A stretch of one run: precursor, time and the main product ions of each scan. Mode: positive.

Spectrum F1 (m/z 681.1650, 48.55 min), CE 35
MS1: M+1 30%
| m/z | rel. int. |
|---|---|
| 258.1291 | 3 |
| 286.1498 | 10 |
| 301.1650 | 100 |
| 302.2513 | 7 |
| 433.2037 | 2 |
| 463.1381 | 5 |
| 505.1737 | 3 |
| 549.1168 | 55 |
| 550.1562 | 7 |
| 595.0784 | 7 |

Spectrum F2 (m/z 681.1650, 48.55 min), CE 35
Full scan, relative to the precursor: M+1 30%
| m/z | rel. int. |
|---|---|
| 286.0865 | 11 |
| 287.1584 | 9 |
| 301.1279 | 100 |
| 302.1670 | 84 |
| 303.1028 | 65 |
| 465.2203 | 8 |
| 549.1705 | 14 |
| 550.3085 | 35 |
| 551.2186 | 83 |
| 597.1584 | 15 |

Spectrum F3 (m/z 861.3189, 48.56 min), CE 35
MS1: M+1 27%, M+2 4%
| m/z | rel. int. |
|---|---|
| 429.3384 | 4 |
| 447.3387 | 4 |
| 475.2375 | 16 |
| 507.2095 | 8 |
| 550.5219 | 19 |
| 551.3030 | 100 |
| 552.4289 | 3 |
| 817.2778 | 4 |
| 842.4199 | 5 |
| 843.4617 | 21 |

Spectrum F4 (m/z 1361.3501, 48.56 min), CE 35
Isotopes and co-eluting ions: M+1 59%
| m/z | rel. int. |
|---|---|
| 891.2097 | 77 |
| 1215.2598 | 100 |
| 1296.5630 | 64 |
| 1332.5629 | 41 |

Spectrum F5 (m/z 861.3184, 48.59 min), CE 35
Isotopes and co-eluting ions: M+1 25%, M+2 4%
| m/z | rel. int. |
|---|---|
| 429.2551 | 4 |
| 447.2706 | 3 |
| 475.1585 | 16 |
| 507.4489 | 6 |
| 550.3996 | 16 |
| 551.2856 | 100 |
| 552.2530 | 4 |
| 681.4280 | 3 |
| 842.3437 | 5 |
| 843.4150 | 20 |

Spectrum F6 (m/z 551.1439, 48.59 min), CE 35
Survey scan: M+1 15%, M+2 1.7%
| m/z | rel. int. |
|---|---|
| 301.1246 | 18 |
| 302.1387 | 21 |
| 303.1324 | 100 |
| 327.1989 | 7 |
| 345.1042 | 12 |
| 369.1913 | 8 |
| 411.2759 | 8 |
| 464.1936 | 6 |
| 515.2262 | 14 |
| 533.1299 | 46 |

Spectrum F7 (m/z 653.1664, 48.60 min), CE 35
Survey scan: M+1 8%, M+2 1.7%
| m/z | rel. int. |
|---|---|
| 271.0840 | 93 |
| 272.0679 | 100 |
| 273.1325 | 45 |
| 475.9850 | 5 |
| 502.2142 | 3 |
| 519.2833 | 28 |
| 520.2070 | 65 |
| 521.1992 | 93 |
| 567.1535 | 12 |
| 638.8983 | 4 |

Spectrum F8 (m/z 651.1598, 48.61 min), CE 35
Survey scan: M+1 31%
| m/z | rel. int. |
|---|---|
| 271.0988 | 100 |
| 433.1534 | 6 |
| 475.2274 | 3 |
| 519.1329 | 67 |
| 565.0944 | 6 |

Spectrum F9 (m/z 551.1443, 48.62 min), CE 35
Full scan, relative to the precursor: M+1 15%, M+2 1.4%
| m/z | rel. int. |
|---|---|
| 301.1283 | 15 |
| 302.2975 | 25 |
| 303.1674 | 100 |
| 327.2336 | 7 |
| 345.2058 | 16 |
| 369.1866 | 6 |
| 411.2060 | 9 |
| 463.8903 | 5 |
| 515.1816 | 16 |
| 533.2290 | 48 |

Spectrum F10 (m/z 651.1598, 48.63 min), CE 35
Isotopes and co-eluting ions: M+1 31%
| m/z | rel. int. |
|---|---|
| 271.0604 | 100 |
| 272.0768 | 86 |
| 273.1216 | 34 |
| 434.1854 | 3 |
| 519.1376 | 26 |
| 520.1306 | 70 |
| 521.2238 | 56 |
| 566.1553 | 7 |
| 567.1395 | 6 |
| 634.2188 | 3 |

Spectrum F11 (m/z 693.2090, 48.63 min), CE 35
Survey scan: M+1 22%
| m/z | rel. int. |
|---|---|
| 271.1439 | 99 |
| 433.0649 | 100 |
| 531.2624 | 23 |
| 563.6236 | 3 |
| 675.2432 | 3 |

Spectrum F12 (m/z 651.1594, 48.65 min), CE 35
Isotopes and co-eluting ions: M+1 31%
| m/z | rel. int. |
|---|---|
| 271.1433 | 100 |
| 403.3136 | 2 |
| 433.1458 | 5 |
| 475.2682 | 4 |
| 519.1482 | 68 |
| 565.0910 | 6 |

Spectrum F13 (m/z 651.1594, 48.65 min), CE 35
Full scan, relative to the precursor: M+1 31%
| m/z | rel. int. |
|---|---|
| 271.1110 | 100 |
| 272.1694 | 5 |
| 403.2485 | 3 |
| 433.1769 | 4 |
| 475.2364 | 4 |
| 519.1722 | 73 |
| 520.2839 | 5 |
| 565.1508 | 8 |

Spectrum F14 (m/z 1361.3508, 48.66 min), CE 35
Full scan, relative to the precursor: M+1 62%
| m/z | rel. int. |
|---|---|
| 475.3964 | 26 |
| 1341.9650 | 100 |

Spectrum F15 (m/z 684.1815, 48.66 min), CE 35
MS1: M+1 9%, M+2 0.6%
| m/z | rel. int. |
|---|---|
| 287.1088 | 12 |
| 301.1617 | 100 |
| 302.1473 | 90 |
| 303.1307 | 74 |
| 304.2224 | 23 |
| 550.1998 | 26 |
| 551.2272 | 76 |
| 552.1581 | 50 |
| 651.2740 | 24 |
| 652.2943 | 19 |

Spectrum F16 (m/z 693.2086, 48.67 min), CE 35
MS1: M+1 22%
| m/z | rel. int. |
|---|---|
| 271.0867 | 100 |
| 415.2722 | 2 |
| 433.1913 | 88 |
| 531.2379 | 14 |

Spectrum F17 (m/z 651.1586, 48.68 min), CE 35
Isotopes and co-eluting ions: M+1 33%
| m/z | rel. int. |
|---|---|
| 271.0926 | 100 |
| 433.1636 | 5 |
| 475.2401 | 3 |
| 519.1378 | 65 |
| 565.2154 | 6 |

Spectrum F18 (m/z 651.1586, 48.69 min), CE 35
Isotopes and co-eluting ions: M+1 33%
| m/z | rel. int. |
|---|---|
| 271.1029 | 100 |
| 272.2024 | 4 |
| 403.2568 | 2 |
| 433.1110 | 4 |
| 475.1719 | 3 |
| 519.1678 | 69 |
| 520.2663 | 4 |
| 565.1183 | 7 |

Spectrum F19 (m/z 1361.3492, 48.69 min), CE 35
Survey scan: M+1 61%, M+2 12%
| m/z | rel. int. |
|---|---|
| 876.4827 | 67 |
| 1158.1060 | 100 |
| 1343.9457 | 92 |

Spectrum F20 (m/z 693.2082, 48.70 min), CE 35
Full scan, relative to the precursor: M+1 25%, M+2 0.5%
| m/z | rel. int. |
|---|---|
| 271.0879 | 100 |
| 433.0870 | 78 |
| 531.2205 | 13 |
| 675.4157 | 2 |

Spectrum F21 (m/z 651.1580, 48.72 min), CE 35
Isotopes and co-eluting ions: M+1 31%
| m/z | rel. int. |
|---|---|
| 271.1208 | 100 |
| 403.3226 | 3 |
| 433.1891 | 5 |
| 475.2845 | 3 |
| 519.1617 | 72 |
| 565.1025 | 7 |

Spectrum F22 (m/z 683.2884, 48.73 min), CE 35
| m/z | rel. int. |
|---|---|
| 286.1684 | 9 |
| 301.1234 | 100 |
| 302.1479 | 79 |
| 303.1539 | 73 |
| 525.1926 | 19 |
| 549.1575 | 14 |
| 550.3243 | 29 |
| 551.2937 | 85 |
| 597.2615 | 12 |
| 651.3421 | 61 |

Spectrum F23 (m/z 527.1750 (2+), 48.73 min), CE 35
| m/z | rel. int. |
|---|---|
| 311.2058 | 7 |
| 388.5065 | 5 |
| 397.4643 | 5 |
| 410.5197 | 10 |
| 453.4941 | 68 |
| 462.4757 | 100 |
| 463.3731 | 5 |
| 489.5458 | 23 |
| 518.5662 | 11 |
| 744.2836 | 5 |

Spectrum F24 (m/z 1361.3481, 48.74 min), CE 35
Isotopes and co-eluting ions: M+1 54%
| m/z | rel. int. |
|---|---|
| 848.0945 | 69 |
| 980.0018 | 50 |
| 1228.0975 | 100 |
| 1317.3638 | 65 |

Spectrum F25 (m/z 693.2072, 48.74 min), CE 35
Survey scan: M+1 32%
| m/z | rel. int. |
|---|---|
| 271.0842 | 100 |
| 272.0940 | 6 |
| 433.1292 | 89 |
| 434.1604 | 7 |
| 531.1918 | 13 |
| 675.3309 | 2 |

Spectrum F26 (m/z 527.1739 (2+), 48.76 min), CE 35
| m/z | rel. int. |
|---|---|
| 311.1099 | 5 |
| 410.3118 | 6 |
| 415.2918 | 3 |
| 444.1786 | 4 |
| 453.3169 | 60 |
| 462.2881 | 100 |
| 489.1657 | 16 |
| 489.7947 | 4 |
| 518.2719 | 11 |
| 743.2665 | 8 |

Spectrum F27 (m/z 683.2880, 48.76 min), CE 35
| m/z | rel. int. |
|---|---|
| 301.1086 | 98 |
| 302.1394 | 73 |
| 303.1693 | 76 |
| 467.3559 | 15 |
| 525.2180 | 28 |
| 549.1353 | 17 |
| 550.3626 | 34 |
| 551.1829 | 93 |
| 597.2380 | 13 |
| 651.3490 | 100 |

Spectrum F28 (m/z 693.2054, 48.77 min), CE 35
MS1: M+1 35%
| m/z | rel. int. |
|---|---|
| 271.0806 | 100 |
| 272.1643 | 5 |
| 433.0840 | 88 |
| 434.1574 | 7 |
| 531.2738 | 13 |
| 675.2955 | 3 |

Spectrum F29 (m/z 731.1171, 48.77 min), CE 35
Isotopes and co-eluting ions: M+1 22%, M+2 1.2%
| m/z | rel. int. |
|---|---|
| 551.7128 | 21 |
| 556.1052 | 19 |
| 611.1037 | 20 |
| 615.3904 | 25 |
| 651.2069 | 100 |
| 668.4589 | 30 |
| 694.1184 | 22 |
| 699.3674 | 23 |
| 712.3741 | 46 |
| 713.4145 | 76 |

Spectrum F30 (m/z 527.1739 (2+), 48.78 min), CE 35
| m/z | rel. int. |
|---|---|
| 311.1573 | 7 |
| 410.4559 | 8 |
| 453.5060 | 60 |
| 454.2739 | 20 |
| 462.5335 | 100 |
| 463.2537 | 28 |
| 489.5377 | 18 |
| 490.2347 | 9 |
| 519.0035 | 8 |
| 743.1957 | 6 |

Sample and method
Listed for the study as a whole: Petroselinum crispum, blank sample
Acquired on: LTQ-FT (Thermo Fisher Scientific)
Sample: tissue: root; organism: Petroselinum crispum; treatment: cultivation shelf grown, 15N labeled
Study: LC-MS analysis of parsley
